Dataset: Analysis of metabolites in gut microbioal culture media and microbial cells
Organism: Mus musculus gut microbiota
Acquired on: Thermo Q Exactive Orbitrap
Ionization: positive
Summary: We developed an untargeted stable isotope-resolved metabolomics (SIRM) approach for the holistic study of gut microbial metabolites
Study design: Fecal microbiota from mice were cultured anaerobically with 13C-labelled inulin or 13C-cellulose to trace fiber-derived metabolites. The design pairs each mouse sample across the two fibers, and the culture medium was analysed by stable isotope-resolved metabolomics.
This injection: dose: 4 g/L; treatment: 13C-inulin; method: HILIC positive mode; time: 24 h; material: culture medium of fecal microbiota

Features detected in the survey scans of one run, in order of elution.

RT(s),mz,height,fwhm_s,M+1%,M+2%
714,161.128,4.2e6,9,8,-
715,146.165,1.6e6,23,10,-
715,343.113,1.1e6,11,15,-
715,122.097,9.5e5,139,-,-
717,104.107,4.0e6,13,7,-
718,109.124,1.2e6,19,-,-
719,195.113,6.4e6,26,12,1
719,102.128,2.3e6,17,-,-
719,359.166,1.6e6,13,14,-
719,329.046,1.5e6,11,22,8
719,423.226,1.3e6,16,16,-
719,328.042,1.2e6,10,-,-
719,76.095,8.5e5,16,-,-
719,213.136,7.6e5,21,-,-
721,89.108,5.9e6,14,-,-
721,102.128,2.1e6,4,-,-
721,423.203,9.6e5,13,34,-
724,218.128,1.0e6,27,17,-
725,138.091,4.3e6,29,8,-
725,118.086,3.3e6,61,-,-
725,76.076,3.3e6,6,-,-
725,132.102,2.8e6,77,-,-
728,307.059,6.8e6,9,11,4
728,176.001,1.5e6,13,-,-
728,378.096,6.4e5,9,-,-
729,392.031,6.3e6,10,13,17
731,349.069,2.3e6,10,12,11
731,303.988,8.6e5,10,-,-
731,304.991,8.2e5,10,29,14
731,346.974,6.9e5,9,-,-
732,301.981,2.1e6,10,15,14
732,422.042,1.2e6,11,16,16
732,350.119,9.1e5,10,14,-
732,86.097,8.7e5,34,-,-
732,78.083,6.8e5,7,-,-
734,133.028,3.0e6,10,-,-
734,136.134,2.4e6,6,-,-
734,118.105,1.6e6,6,-,-
734,277.014,1.5e6,10,-,-
734,248.021,6.9e5,10,-,-
735,72.081,6.4e6,9,-,-
735,115.095,5.7e6,6,-,-
735,90.092,1.0e6,39,-,-
735,217.994,8.5e5,10,-,-
735,172.144,8.0e5,17,-,-
737,272.016,3.1e6,10,-,-
737,343.008,1.4e6,13,12,16
737,274.023,9.7e5,10,-,-
737,200.991,8.0e5,9,-,-
738,273.020,2.8e6,10,-,-
738,374.118,7.8e5,13,-,-
739,344.987,1.4e6,13,-,-
739,111.092,7.2e5,94,-,-
739,295.132,7.0e5,11,-,-
741,164.138,7.9e5,17,-,-
741,337.171,6.6e5,13,-,-
742,133.118,3.7e6,31,-,-
742,79.086,9.2e5,17,-,-
748,116.094,1.4e6,16,-,-
748,131.126,7.9e5,31,-,-
749,157.133,7.6e5,31,-,-
752,159.140,1.3e6,24,-,-
752,155.092,6.8e5,14,-,-
754,134.122,6.8e6,30,8,4
754,74.052,1.7e6,27,-,-
754,117.095,8.8e5,29,-,-
755,76.095,1.6e6,40,-,-
755,109.076,9.7e5,24,-,-
755,183.113,9.0e5,21,-,-
757,102.128,2.7e6,41,-,-
757,133.116,1.9e6,23,-,-
757,116.094,1.6e6,20,-,-
757,114.087,8.8e5,26,-,-
758,100.076,4.7e6,34,-,-
759,133.129,5.6e6,21,-,-
759,131.122,2.9e6,33,-,-
759,131.110,9.8e5,16,-,-
759,155.106,7.7e5,11,-,-
759,118.123,6.4e5,24,-,-
761,133.166,2.1e6,21,-,-
762,133.131,5.2e6,19,-,-
762,133.133,2.5e6,23,-,-
762,133.084,2.2e6,34,-,-
762,116.101,1.2e6,29,-,-
762,133.136,7.4e5,19,-,-
762,138.135,7.2e5,20,-,-
764,102.083,2.9e6,26,-,-
764,134.130,2.1e6,10,-,-
764,116.094,1.2e6,11,-,-
764,131.077,1.2e6,24,-,-
768,313.015,1.0e6,11,-,-
769,134.118,1.6e6,21,-,-
772,89.108,5.2e6,13,-,-
775,136.135,5.2e6,13,-,-
776,144.081,2.5e6,9,-,-
776,347.149,9.1e5,16,15,-
776,327.997,7.9e5,11,-,-
779,89.108,5.8e6,10,-,-
781,102.128,4.5e6,105,-,-
781,113.108,2.2e6,16,-,-
